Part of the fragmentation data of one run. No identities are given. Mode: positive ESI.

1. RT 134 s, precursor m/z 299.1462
mz,intensity
299.146,100
283.172,83
268.072,49
93.069,37
297.091,36
239.235,33
258.132,33
133.065,31
184.110,31
257.247,31
109.098,28
96.051,28
167.066,25
225.097,25
279.152,25
281.132,25
105.069,25
264.130,24

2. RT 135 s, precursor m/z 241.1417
mz,intensity
241.141,100
207.131,40
165.091,24
163.116,23
223.132,19
223.096,17
121.100,17
183.099,16
225.148,15
101.059,15
167.102,14
109.060,14
137.098,13
172.100,13
154.083,12
125.062,12
200.094,11
178.096,11

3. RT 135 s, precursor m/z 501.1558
mz,intensity
501.158,100
283.151,30
297.127,23
241.141,15
499.186,15
265.147,13
285.177,12
243.139,12
137.062,12
149.100,12
264.129,11
255.094,11
284.151,11
327.143,11
471.147,11
348.157,11
294.102,10
267.119,10

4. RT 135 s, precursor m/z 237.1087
mz,intensity
237.107,100
147.075,26
143.054,24
235.107,24
119.082,22
152.105,22
174.942,21
201.123,21
216.100,21
153.090,20
197.116,19
221.182,19
218.151,18
231.069,17
215.035,17
165.118,16
217.030,16
125.057,16

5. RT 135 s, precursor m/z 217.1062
mz,intensity
217.105,100
139.073,79
173.078,73
183.102,71
155.072,70
199.097,62
158.079,55
200.165,51
111.042,48
113.096,38
101.059,35
125.060,34
94.073,32
183.137,31
155.027,30
121.099,30
198.122,30
137.065,29

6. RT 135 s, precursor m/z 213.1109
mz,intensity
213.109,100
194.074,33
207.058,32
107.085,31
111.081,31
165.046,29
176.077,29
164.072,28
181.077,26
125.988,26
155.074,26
131.086,25
177.097,25
99.043,24
135.116,24
195.133,24
163.070,23
171.105,23

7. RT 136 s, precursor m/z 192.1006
mz,intensity
192.102,100
167.977,47
181.082,36
169.973,30
168.990,27
123.039,25
139.080,25
174.093,24
173.081,22
133.104,20
97.027,20
157.086,19
127.037,19
99.041,19
113.096,18
160.048,18
103.038,18
127.070,18

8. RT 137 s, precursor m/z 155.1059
mz,intensity
155.104,100
137.095,43
95.086,34
82.074,32
144.071,31
109.067,31
127.034,31
95.054,30
109.109,30
110.105,30
127.075,30
119.100,29
131.973,29
122.047,28
137.060,28
127.124,27
96.052,27
109.029,27

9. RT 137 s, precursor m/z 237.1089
mz,intensity
237.109,100
98.066,17
163.074,16
219.056,16
105.035,14
221.233,14
178.986,14
132.058,12
155.109,12
137.055,12
227.076,12
155.979,11
221.121,11
179.111,11
190.139,11
220.137,11
197.067,10
220.061,10

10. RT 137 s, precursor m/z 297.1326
mz,intensity
135.044,100
295.151,88
107.087,63
115.096,62
155.109,59
179.084,56
295.074,54
261.223,53
203.093,52
277.136,49
125.057,49
199.102,49
211.097,49
123.081,47
131.088,46
167.109,46
275.124,46
141.161,46

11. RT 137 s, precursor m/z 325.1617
mz,intensity
325.159,100
301.188,26
267.088,26
307.150,26
257.161,25
323.147,25
153.056,23
285.278,23
167.070,22
183.113,22
200.086,22
110.103,22
165.089,22
111.116,21
80.950,20
136.086,20
163.115,20
209.154,20

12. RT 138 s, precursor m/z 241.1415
mz,intensity
241.142,100
207.138,33
99.043,29
201.185,24
109.066,24
143.073,19
139.111,18
161.015,18
181.123,18
93.071,17
128.076,17
139.038,17
87.042,17
111.078,17
135.079,17
139.073,17
86.097,16
95.050,16

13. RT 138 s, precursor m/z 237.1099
mz,intensity
237.107,100
138.057,40
216.103,35
95.052,33
191.068,32
206.095,32
143.085,29
114.070,29
175.113,27
135.042,27
200.128,25
187.076,24
190.156,24
195.056,24
173.101,24
195.103,23
197.040,23
108.085,22

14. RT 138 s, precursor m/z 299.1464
mz,intensity
299.147,100
257.249,30
283.172,29
275.261,24
133.085,21
89.058,21
282.112,18
281.133,17
268.089,17
297.165,16
173.069,15
223.094,15
233.156,14
211.163,13
227.064,13
267.117,13
238.106,13
134.060,13

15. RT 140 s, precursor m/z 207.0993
mz,intensity
207.101,100
141.089,41
151.109,28
143.106,28
99.045,27
93.069,26
163.072,25
189.134,25
131.084,24
168.071,24
139.031,24
87.040,23
189.055,22
188.105,21
143.054,21
191.105,20
162.062,20
146.102,19

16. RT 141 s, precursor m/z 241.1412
mz,intensity
241.140,100
165.089,19
153.099,17
183.091,17
147.078,17
109.064,16
99.044,15
166.054,14
181.086,14
209.091,13
223.171,13
113.098,12
194.135,12
223.139,12
225.079,12
115.077,11
183.063,11
128.083,11

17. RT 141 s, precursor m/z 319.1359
mz,intensity
319.136,100
261.131,31
281.103,15
195.060,15
197.076,14
121.104,11
111.119,11
210.089,10
255.029,10
283.095,10
220.134,10
244.138,10
151.109,10
182.064,9
101.057,9
109.066,9
181.117,9
205.134,9

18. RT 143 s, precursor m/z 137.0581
mz,intensity
137.060,100
107.054,18
120.008,15
91.054,13
122.031,7
115.043,4

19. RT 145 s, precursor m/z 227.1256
mz,intensity
227.125,100
209.117,22
214.091,20
209.153,19
167.105,16
211.132,16
133.100,14
103.056,13
123.081,12
105.071,12
173.127,12
209.081,11
171.944,11
124.049,11
131.086,11
193.120,10
169.117,10
81.032,10

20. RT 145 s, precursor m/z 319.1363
mz,intensity
319.137,100
167.070,23
195.070,22
261.130,18
178.058,17
207.140,14
169.053,14
194.058,14
231.178,13
222.083,13
197.080,12
117.052,12
184.107,12
204.053,12
265.090,12
282.101,12
230.154,12
209.078,11

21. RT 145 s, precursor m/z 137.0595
mz,intensity
137.062,100
135.049,26
109.101,22
95.083,19
109.060,16
122.036,16
92.058,15
120.045,11

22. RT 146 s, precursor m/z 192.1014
mz,intensity
192.099,100
167.976,19
135.077,13
130.034,12
118.028,12
117.039,11
151.079,10
139.983,10
161.057,10
122.104,9
119.089,9
150.089,8
170.049,8
168.136,8
123.042,8
175.110,8
99.080,8
149.965,8

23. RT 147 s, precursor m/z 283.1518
mz,intensity
283.151,100
265.143,11
183.100,10
247.135,9
223.096,8
266.142,8
225.111,7
219.115,7
265.245,6
281.136,5
223.130,5
157.099,5
163.077,4
207.066,4
245.086,4
193.086,4
111.082,4
137.093,4

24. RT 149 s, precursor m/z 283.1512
mz,intensity
283.151,100
265.140,11
281.135,11
225.111,10
89.060,9
139.038,8
183.098,7
99.042,7
267.158,7
217.108,6
81.072,6
229.127,6
123.118,5
194.129,5
213.023,5
210.052,5
111.117,5
195.178,5

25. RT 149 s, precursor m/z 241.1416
mz,intensity
241.140,100
223.094,19
223.131,19
87.046,12
149.066,12
85.029,11
163.112,11
172.095,11
196.137,11
162.102,10
176.072,10
149.102,10
123.042,10
158.059,10
224.143,10
239.131,10
85.062,10
167.103,9

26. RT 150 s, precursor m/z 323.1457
mz,intensity
323.145,100
183.097,23
179.209,22
253.128,20
99.043,20
243.108,19
109.100,17
205.123,17
263.080,17
148.079,17
185.061,17
321.132,17
214.114,16
225.103,16
264.113,16
321.208,16
127.075,16
215.151,16

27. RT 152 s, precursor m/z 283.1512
mz,intensity
283.151,100
225.113,12
267.154,11
99.042,10
95.050,9
193.081,8
142.024,8
265.146,8
247.128,8
83.091,7
267.198,7
103.078,7
248.249,7
165.085,7
265.175,7
125.097,6
219.137,6
91.049,6

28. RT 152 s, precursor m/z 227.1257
mz,intensity
227.126,100
209.153,71
153.089,66
151.115,50
211.133,46
193.125,42
127.110,36
125.060,33
95.087,31
217.086,30
195.131,29
109.100,28
166.110,28
94.093,27
129.075,26
133.100,26
178.061,26
120.089,26

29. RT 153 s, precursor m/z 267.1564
mz,intensity
267.157,100
123.117,7
145.032,6
127.079,5
249.146,4
81.072,4
189.099,4
166.077,4
121.066,4
209.119,4
186.114,4
133.102,4
137.097,4
151.077,4
251.086,3
248.118,3
100.049,3
191.111,3

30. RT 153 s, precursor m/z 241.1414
mz,intensity
241.140,100
181.053,15
225.145,14
205.122,13
208.103,8
128.074,8
93.073,8
227.046,8
204.147,8
149.061,7
146.105,7
115.058,7
99.045,7
155.074,7
212.074,7
133.099,7
219.024,7
184.059,6

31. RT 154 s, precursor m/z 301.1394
mz,intensity
301.140,100
268.070,31
137.059,21
299.148,18
143.035,15
267.197,14
122.034,13
225.097,13
285.106,13
94.073,13
161.058,13
283.155,12
229.084,12
237.101,12
106.083,12
277.074,12
283.124,12
145.097,11

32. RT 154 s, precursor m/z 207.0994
mz,intensity
207.100,100
153.044,35
197.088,32
165.092,32
163.107,31
113.100,30
187.095,30
183.073,29
200.089,29
123.079,28
163.031,26
189.127,26
149.095,26
161.003,26
85.063,25
175.076,25
117.030,24
121.100,24

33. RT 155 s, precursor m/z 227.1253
mz,intensity
227.125,100
209.110,37
167.069,36
123.082,31
209.156,29
127.109,25
127.071,24
153.088,22
211.130,22
211.097,22
149.095,21
113.964,18
211.172,17
129.093,17
123.115,16
169.082,16
191.137,16
209.071,16

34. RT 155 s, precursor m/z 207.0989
mz,intensity
207.099,100
189.128,33
165.091,28
187.130,22
143.106,22
105.074,21
153.092,20
187.081,19
161.129,18
183.073,17
118.030,17
122.102,16
194.055,16
198.094,16
123.084,15
180.056,15
191.148,15
97.066,15

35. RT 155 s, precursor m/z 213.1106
mz,intensity
213.111,100
197.116,43
167.078,32
194.091,29
204.062,27
155.067,26
171.072,25
172.957,25
195.099,25
169.124,24
163.077,22
181.058,22
139.036,22
113.024,22
84.997,21
125.988,21
110.103,21
197.085,20

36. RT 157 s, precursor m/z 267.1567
mz,intensity
267.157,100
249.149,11
149.097,10
141.090,8
209.107,8
191.104,8
233.150,6
80.026,6
246.164,6
153.125,6
183.113,5
171.079,5
186.114,5
237.128,5
231.137,5
174.075,5
111.121,5
113.089,5

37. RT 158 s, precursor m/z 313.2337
mz,intensity
313.234,100
311.147,14
295.166,13
107.087,11
151.038,9
123.081,7
191.113,7
253.144,7
227.097,7
173.077,7
184.069,7
311.705,7
202.118,6
289.068,6
153.053,6
295.115,6
235.139,6
302.151,6

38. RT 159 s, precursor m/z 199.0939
mz,intensity
199.095,100
111.079,28
181.121,27
95.045,22
153.094,21
139.113,20
145.102,19
132.028,18
182.119,18
140.043,18
135.123,17
119.087,17
99.041,17
137.025,16
98.060,16
125.034,16
134.938,16
165.123,16

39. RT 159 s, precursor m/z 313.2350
mz,intensity
313.234,100
211.079,15
101.893,12
311.186,10
279.140,10
99.047,10
222.102,9
283.149,9
209.112,9
210.075,8
158.099,8
179.044,8
203.038,8
215.151,8
179.103,8
188.083,8
148.096,8
183.089,7

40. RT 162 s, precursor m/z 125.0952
mz,intensity
125.095,100
107.083,32
90.018,18
82.002,14
106.034,13
110.103,13
97.082,12

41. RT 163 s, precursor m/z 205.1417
mz,intensity
141.090,100
123.077,54
97.064,46
187.130,46
205.138,25
142.093,18
187.095,15
188.135,14
149.022,13
130.083,12
169.122,12
96.086,12
101.061,11
141.120,11
171.116,11
93.066,11
124.085,11
149.102,11

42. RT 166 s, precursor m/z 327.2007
mz,intensity
325.160,100
327.198,100
89.060,56
133.085,53
107.049,42
293.137,38
125.094,37
267.263,35
307.151,33
325.213,32
149.094,31
309.167,31
173.056,28
121.067,26
285.278,26
311.143,26
293.206,25
240.101,24

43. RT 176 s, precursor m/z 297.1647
mz,intensity
297.166,100
279.133,29
133.065,14
281.175,13
279.156,12
163.075,11
237.091,11
199.072,11
107.086,9
185.091,9
137.092,9
183.100,8
99.043,8
123.042,8
164.087,8
119.087,7
197.057,7
141.067,7

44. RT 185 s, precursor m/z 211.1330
mz,intensity
211.130,100
193.121,58
133.100,56
153.089,52
193.160,37
125.060,35
107.083,32
123.080,29
109.099,28
136.123,28
164.080,25
208.100,24
169.083,24
123.117,24
134.102,23
125.019,23
109.064,22
165.129,22

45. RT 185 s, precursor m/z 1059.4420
mz,intensity
249.112,100
267.123,72
250.116,28
268.127,14
421.186,12
279.140,11
251.121,9
343.104,9
429.171,8
237.110,8
219.098,7
221.110,7
233.114,7
519.147,7
181.047,7
204.078,6
223.109,6
549.156,6

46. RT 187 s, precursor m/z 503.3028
mz,intensity
503.306,100
211.169,80
267.158,71
307.113,54
181.044,52
177.162,51
143.106,50
165.089,46
209.152,44
251.124,42
247.091,41
137.096,40
177.112,40
121.100,39
133.085,37
335.174,35
316.178,35
281.143,33

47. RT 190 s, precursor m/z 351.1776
mz,intensity
351.178,100
149.095,19
349.163,16
153.055,14
173.093,12
213.126,12
107.086,12
209.113,11
275.162,11
349.203,10
212.086,9
272.108,8
125.057,8
152.103,8
177.049,8
310.092,8
215.090,8
263.134,8

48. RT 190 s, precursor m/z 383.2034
mz,intensity
383.202,100
381.220,58
363.183,37
381.186,30
365.190,29
281.138,26
153.091,24
193.078,24
348.194,20
223.092,19
314.100,19
239.150,18
163.080,18
121.068,18
181.128,18
149.102,18
247.104,18
310.155,17

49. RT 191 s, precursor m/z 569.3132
mz,intensity
569.313,100
267.156,9
323.143,8
325.159,5
307.150,5
181.048,5
308.148,5
327.142,4
324.146,4
323.176,4
325.198,4
207.135,4
284.161,3
265.140,3
309.162,3
327.173,3
283.155,3
567.279,3

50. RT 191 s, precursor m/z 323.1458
mz,intensity
323.146,100
307.187,28
151.075,15
183.105,15
307.154,14
127.077,14
297.984,14
127.113,14
165.089,14
228.113,13
243.140,13
85.063,13
99.041,12
239.140,12
135.083,12
152.992,11
235.133,11
123.110,11

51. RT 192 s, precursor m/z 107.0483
mz,intensity
107.048,100
91.051,7

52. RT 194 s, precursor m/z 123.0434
mz,intensity
123.043,100
79.053,23
95.084,12
94.050,8
105.030,8
94.069,7
100.035,7
88.020,7
92.060,5
106.034,4

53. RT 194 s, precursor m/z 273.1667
mz,intensity
273.168,100
184.169,11
192.100,8
256.154,7
186.983,6
103.042,6
119.091,6
241.103,6
107.074,6
179.104,6
139.111,6
133.094,6
198.010,6
255.128,5
211.004,5
165.118,5
185.074,5
147.112,5

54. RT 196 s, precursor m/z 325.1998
mz,intensity
325.197,100
163.074,45
167.105,45
323.147,39
133.064,39
189.091,38
137.060,36
273.188,35
181.092,33
295.124,32
125.057,30
309.211,30
125.096,28
107.084,27
323.179,26
283.120,25
205.121,25
229.109,25

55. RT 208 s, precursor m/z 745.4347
mz,intensity
211.169,100
373.222,57
374.223,25
375.229,16
193.160,14
212.171,13
175.150,13
181.048,13
395.202,11
119.084,11
743.397,9
185.091,8
375.182,8
176.147,8
382.185,8
271.153,7
279.159,7
376.177,7

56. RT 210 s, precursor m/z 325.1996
mz,intensity
325.198,100
309.207,16
307.191,16
123.081,15
119.085,13
165.092,12
205.120,11
323.180,11
139.071,10
147.118,10
323.147,10
289.182,9
291.194,9
307.154,9
125.095,8
207.138,8
179.105,8
209.151,8

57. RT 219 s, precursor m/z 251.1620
mz,intensity
251.161,100
233.154,10
151.076,8
234.154,7
209.117,7
159.115,6
232.146,6
227.097,5
137.032,5
175.113,5
235.132,5
97.064,5
87.042,4
117.086,4
153.093,4
81.034,4
95.051,4
109.067,4

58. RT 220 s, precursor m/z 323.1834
mz,intensity
323.182,100
307.190,27
125.094,26
321.169,24
143.106,22
265.139,17
97.103,17
173.093,15
271.168,15
151.110,14
191.101,13
321.132,13
153.089,12
97.063,12
111.080,12
135.080,11
249.140,11
207.134,11

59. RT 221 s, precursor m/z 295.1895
mz,intensity
295.187,100
279.138,57
279.196,53
211.133,52
277.180,38
161.129,32
193.156,29
135.082,29
141.092,28
191.139,28
151.069,27
167.142,26
249.190,26
259.165,26
169.086,24
191.102,24
83.082,23
119.085,23

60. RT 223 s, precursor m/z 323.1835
mz,intensity
323.181,100
321.165,26
289.181,26
99.043,24
305.173,21
307.195,19
307.129,19
205.121,16
105.067,15
127.076,14
223.133,13
211.097,12
229.154,12
279.149,12
267.155,12
145.097,11
181.086,11
289.141,11

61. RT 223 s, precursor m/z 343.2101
mz,intensity
343.207,100
181.049,39
325.203,27
307.190,23
155.105,22
119.087,18
141.090,18
247.167,17
309.207,15
341.190,15
291.198,14
95.087,13
244.101,13
137.095,13
185.126,12
161.098,12
267.172,12
341.237,12

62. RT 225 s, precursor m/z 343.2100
mz,intensity
343.208,100
289.176,34
153.092,26
325.202,26
127.073,21
119.088,21
309.114,19
325.092,19
155.112,19
323.228,19
247.169,19
107.086,18
237.149,18
181.051,17
263.200,17
265.138,17
291.199,16
93.069,16

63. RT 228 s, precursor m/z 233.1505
mz,intensity
233.149,100
117.093,22
145.102,19
172.097,15
173.097,14
192.162,13
217.105,12
221.105,12
162.066,11
107.086,11
131.000,11
129.070,10
185.050,10
188.080,10
135.097,10
135.074,10
210.104,10
137.094,10

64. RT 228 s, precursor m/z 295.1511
mz,intensity
295.151,100
293.132,21
109.064,17
277.178,17
201.135,16
261.185,15
169.080,14
209.119,13
279.193,13
259.172,13
293.165,13
145.104,12
135.080,12
127.077,12
219.143,11
277.144,11
277.197,10
185.074,10

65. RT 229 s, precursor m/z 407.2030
mz,intensity
407.203,100
405.189,44
233.149,22
223.126,21
205.130,18
391.210,17
209.119,17
125.061,16
175.105,16
121.099,16
163.079,15
267.118,14
371.211,14
251.125,14
217.145,13
205.077,13
387.202,13
203.127,12

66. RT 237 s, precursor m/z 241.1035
mz,intensity
241.106,100
209.151,23
191.146,22
179.105,19
194.154,19
207.144,19
99.042,18
231.111,18
135.073,17
207.095,17
107.084,16
97.068,16
206.092,15
142.096,15
146.061,15
115.998,15
229.112,15
201.057,14

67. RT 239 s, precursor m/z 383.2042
mz,intensity
381.225,100
383.208,72
167.069,54
381.188,51
367.268,43
235.136,42
127.111,41
99.041,39
183.101,39
365.193,37
231.138,31
167.106,30
125.093,29
193.086,29
229.190,28
149.099,28
95.048,28
115.075,28

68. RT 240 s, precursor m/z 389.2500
mz,intensity
389.251,100
387.232,10
373.181,6
227.126,6
373.219,5
245.139,4
165.125,4
185.083,4
371.153,3
107.084,3
217.142,3
341.151,3
167.067,2
213.108,2
101.057,2
201.130,2
168.078,2
195.062,2

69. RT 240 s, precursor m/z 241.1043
mz,intensity
241.106,100
109.063,29
209.149,29
191.143,27
99.042,26
93.071,20
97.065,18
183.178,18
183.149,18
222.155,17
133.098,16
143.084,14
183.103,14
225.146,13
107.050,13
135.120,13
207.135,12
224.146,12

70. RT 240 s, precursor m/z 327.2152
mz,intensity
127.110,100
135.080,92
311.219,90
309.205,77
209.118,77
125.096,72
143.105,72
227.166,68
242.119,67
171.115,65
309.169,64
291.198,63
99.044,62
163.113,62
123.081,61
267.167,59
211.166,58
121.066,58

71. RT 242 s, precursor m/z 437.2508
mz,intensity
437.251,100
435.236,85
265.143,19
219.134,18
301.148,14
421.249,14
127.077,13
167.111,13
99.044,13
263.163,13
417.257,13
351.172,12
435.193,12
221.160,12
263.131,11
275.151,11
365.208,11
403.222,11

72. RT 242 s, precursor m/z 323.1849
mz,intensity
307.187,100
321.168,100
305.141,76
307.226,74
287.166,66
163.110,63
247.098,58
139.111,58
305.177,55
192.088,54
305.210,53
99.043,52
304.159,50
121.076,40
189.097,39
170.089,38
95.052,37
147.084,37

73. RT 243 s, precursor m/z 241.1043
mz,intensity
241.105,100
191.140,44
223.167,26
109.102,25
109.065,24
211.065,24
121.102,22
99.042,21
108.064,21
183.177,21
155.069,19
197.166,17
139.111,17
197.051,17
157.106,17
96.054,16
125.097,16
155.040,16

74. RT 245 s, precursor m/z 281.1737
mz,intensity
245.150,100
263.166,80
281.171,77
195.099,63
109.063,59
150.025,59
175.110,58
149.026,56
165.089,52
190.131,43
143.075,42
166.100,39
181.087,38
136.079,38
127.115,37
99.045,36
228.186,36
157.087,36

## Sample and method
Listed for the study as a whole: Homo sapiens, environmental samples
Mass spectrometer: maXis
Preparation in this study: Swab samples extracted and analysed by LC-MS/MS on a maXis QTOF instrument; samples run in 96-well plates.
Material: house floor surface
Dataset: Amazon skin and environmental samples
Keywords: Amazon, skin, environment
